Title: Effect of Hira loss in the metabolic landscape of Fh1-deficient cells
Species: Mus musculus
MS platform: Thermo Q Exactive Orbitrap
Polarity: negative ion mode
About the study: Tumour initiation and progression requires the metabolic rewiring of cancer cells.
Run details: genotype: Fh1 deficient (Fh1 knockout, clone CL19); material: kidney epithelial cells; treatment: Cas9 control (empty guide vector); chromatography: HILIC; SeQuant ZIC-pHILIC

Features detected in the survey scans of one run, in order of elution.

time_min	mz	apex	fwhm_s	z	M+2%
6.49	212.786	8.9e4	11	-	-
6.51	213.784	1.4e5	7	-	-
6.53	215.782	9.1e4	8	-	-
6.53	211.787	7.4e4	6	-	-
6.55	222.792	2.2e5	13	-	-
6.55	224.791	1.6e5	12	-	-
6.55	220.793	1.4e5	14	-	-
6.55	93.019	8.1e4	120	-	-
6.57	132.868	9.5e5	7	-	-
6.57	224.013	1.4e5	11	-	-
6.59	154.037	7.5e5	11	-	-
6.59	173.829	1.3e5	17	-	-
6.59	195.811	7.4e4	19	-	-
6.59	106.041	7.2e4	20	-	-
6.61	191.020	9.0e4	172	-	-
6.63	260.981	7.6e5	19	1	-
6.63	258.983	6.9e5	20	1	-
6.63	168.837	2.8e5	22	-	-
6.63	172.830	2.7e5	33	-	-
6.63	201.041	9.1e4	106	-	-
6.63	174.829	9.1e4	20	-	-
6.65	167.837	9.6e5	20	-	-
6.65	212.024	7.3e5	45	-	-
6.65	171.832	5.4e5	21	-	-
6.65	170.834	4.9e5	22	-	-
6.65	215.057	4.8e5	197	-	-
6.65	176.844	3.4e5	27	-	-
6.65	231.088	8.3e4	30	-	-
6.65	189.077	7.9e4	31	-	-
6.65	134.047	7.7e4	52	-	-
6.65	404.189	7.6e4	21	-	-
6.67	85.029	3.7e5	40	-	-
6.67	178.844	2.6e5	29	-	-
6.67	180.841	2.1e5	32	-	-
6.67	197.808	9.8e4	17	-	-
6.67	199.805	6.6e4	12	-	-
6.69	101.024	3.9e5	283	-	-
6.69	136.892	3.2e5	36	-	-
6.69	259.083	1.4e5	32	-	-
6.71	134.895	9.5e5	15	-	-
6.71	130.957	2.0e5	28	-	-
6.71	127.026	1.4e5	20	-	-
6.71	327.109	1.0e5	27	-	-
6.71	258.057	9.3e4	14	-	-
6.71	79.956	8.4e4	12	-	-
6.71	329.125	7.2e4	26	-	-
6.71	355.141	7.2e4	28	-	-
6.73	243.088	2.9e5	200	-	-
6.73	668.234	9.4e4	16	-	-
6.73	140.011	8.9e4	48	-	-
6.73	257.067	8.1e4	27	-	-
6.73	317.125	7.9e4	14	-	-
6.75	136.863	3.7e5	52	-	-
6.75	83.025	1.1e5	9	-	-
6.75	175.061	1.0e5	39	-	-
6.75	186.077	9.9e4	33	-	-
6.77	310.130	3.1e5	36	-	-
6.77	135.895	1.1e5	31	-	-
6.77	330.157	7.9e4	19	-	-
6.77	295.008	7.3e4	17	-	-
6.77	271.083	7.0e4	28	-	-
6.77	315.109	6.9e4	12	-	-
6.79	256.060	2.3e5	16	-	-
6.79	323.080	2.0e5	24	-	-
6.79	296.115	2.0e5	39	-	-
6.79	273.102	1.8e5	32	-	-
6.79	178.841	1.6e5	27	-	-
6.79	216.088	1.5e5	35	-	-
6.79	459.143	1.0e5	29	-	-
6.79	215.050	8.2e4	8	-	-
6.81	229.072	3.1e5	53	-	-
6.81	311.114	3.0e5	36	1	-
6.81	515.105	1.8e5	38	-	-
6.81	242.104	1.3e5	37	-	-
6.81	149.046	1.2e5	17	-	-
6.81	548.061	9.0e4	8	-	-
6.81	242.052	7.3e4	24	-	-
6.82	438.985	2.8e5	23	1	-
6.82	205.083	1.0e5	79	-	-
6.82	361.975	9.9e4	14	-	-
6.82	364.133	7.9e4	32	-	-
6.84	217.036	6.1e5	20	-	-
6.84	245.044	3.7e5	27	-	-
6.84	457.146	2.3e5	43	-	-
6.84	422.160	1.8e5	25	-	-
6.84	217.019	1.6e5	20	-	-
6.84	549.058	1.5e5	13	-	-
6.84	293.011	1.5e5	20	-	-
6.84	285.027	1.2e5	23	-	-
6.84	308.058	1.2e5	47	-	-
6.84	125.025	1.0e5	17	-	-
6.84	245.067	9.9e4	34	-	-
6.86	113.025	3.7e5	28	-	-
6.86	471.080	2.9e5	17	-	-
6.86	360.131	1.4e5	13	-	-
6.86	470.084	1.3e5	16	-	-
6.86	279.039	1.1e5	30	-	-
6.86	261.056	1.1e5	29	-	-
6.86	255.088	8.7e4	28	-	-
6.88	215.044	4.9e5	21	-	-
6.88	271.120	8.9e4	15	-	-
6.88	279.099	8.1e4	28	-	-
6.88	203.023	7.8e4	16	-	-
6.88	316.141	6.7e4	14	-	-
6.90	215.025	4.4e5	20	-	-
6.90	354.033	2.1e5	19	-	-
6.90	215.019	1.9e5	20	-	-
6.90	247.041	1.3e5	13	-	-
6.90	507.057	7.1e4	13	-	-
6.90	204.056	6.7e4	13	-	-
6.92	360.012	6.4e5	23	-	-
6.92	92.928	5.4e5	14	-	-
6.92	215.116	8.4e4	9	-	-
6.92	187.042	7.7e4	13	-	-
6.92	437.989	7.6e4	14	-	-
6.94	293.177	6.5e5	67	-	-
6.94	326.125	8.7e4	20	-	-
6.94	195.051	8.5e4	29	-	-
6.94	110.000	7.4e4	9	-	-
6.96	217.039	2.4e5	13	-	-
6.96	244.120	1.1e5	39	-	-
6.96	270.899	1.1e5	35	-	-
6.96	243.027	7.8e4	13	-	-
6.98	318.011	6.2e5	19	-	-
6.98	162.041	4.3e5	23	-	-
6.98	205.053	3.4e5	17	-	-
6.98	391.155	2.8e5	19	-	-
6.98	246.110	1.9e5	30	-	-
6.98	289.909	1.9e5	23	-	-
6.98	241.030	1.6e5	19	-	-
6.98	299.114	1.1e5	22	-	-
6.98	440.166	9.4e4	13	-	-
7.00	419.178	4.9e5	37	1	-
7.00	329.153	3.2e5	34	-	-
7.00	383.123	1.7e5	12	-	-
7.00	517.102	1.3e5	19	-	-
7.00	331.150	1.2e5	35	-	-
7.00	421.009	8.6e4	5	-	-
7.00	275.099	8.3e4	22	-	-
7.00	344.151	8.2e4	36	-	-
7.00	265.020	7.7e4	15	-	-
7.00	396.984	7.6e4	10	-	-
7.00	450.118	7.5e4	16	-	-
7.00	285.098	6.9e4	17	-	-
7.02	328.169	1.8e5	28	-	-
7.02	419.012	1.7e5	42	-	-
7.02	294.180	1.3e5	50	-	-
7.02	163.040	1.0e5	21	-	-
7.02	232.094	1.0e5	14	-	-
7.02	252.066	9.7e4	19	-	-
7.02	368.117	8.5e4	6	-	-
7.02	314.141	8.3e4	8	-	-
7.02	438.170	8.0e4	17	-	-
7.02	277.109	7.7e4	8	-	-
7.02	290.007	7.1e4	19	-	-
7.04	141.003	1.3e5	31	-	-
7.04	201.089	1.1e5	29	-	-
7.04	127.052	8.8e4	22	-	-
7.04	351.146	8.3e4	20	-	-
7.04	316.903	8.1e4	24	-	-
7.04	422.982	7.4e4	9	-	-
7.04	174.077	7.4e4	28	-	-
7.06	216.044	9.6e5	16	-	-
7.06	211.932	5.2e5	21	1	-
7.06	218.041	3.5e5	17	-	-
7.06	212.929	3.4e5	23	-	-
7.06	418.185	3.3e5	37	-	-
7.06	226.109	3.2e5	41	-	-
7.06	268.902	2.8e5	34	-	-
7.06	364.890	2.7e5	22	-	-
7.06	188.093	2.4e5	27	-	-
7.06	290.907	1.5e5	14	-	-
7.06	234.922	1.4e5	16	-	-
7.06	199.098	1.3e5	15	-	-
7.06	315.906	1.3e5	20	-	-
7.06	451.111	1.3e5	24	-	-
7.06	366.887	1.0e5	20	-	-
7.06	303.086	9.2e4	21	-	-
7.06	464.982	8.0e4	13	-	-
7.06	316.982	7.1e4	22	-	-
7.06	211.040	6.8e4	15	-	-
7.07	306.077	5.6e5	29	1	-
7.07	287.912	5.1e5	22	1	-
7.07	205.075	4.5e5	19	-	-
7.07	196.075	4.5e5	17	-	-
7.07	238.026	3.6e5	16	-	-
7.07	449.114	3.3e5	22	-	-
7.07	154.948	2.2e5	31	-	-
7.07	250.051	1.9e5	49	-	-
7.07	198.072	1.9e5	13	-	-
7.07	207.072	1.8e5	19	-	-
7.07	145.062	1.7e5	16	-	-
7.07	240.023	1.4e5	16	-	-
7.07	347.139	1.4e5	22	-	-
7.07	197.069	1.3e5	39	-	-
7.07	392.884	6.8e4	15	-	-
7.09	146.083	3.6e5	19	-	-
7.09	184.109	1.3e5	31	-	-
7.09	173.958	1.1e5	23	-	-
7.09	168.078	1.1e5	22	-	-
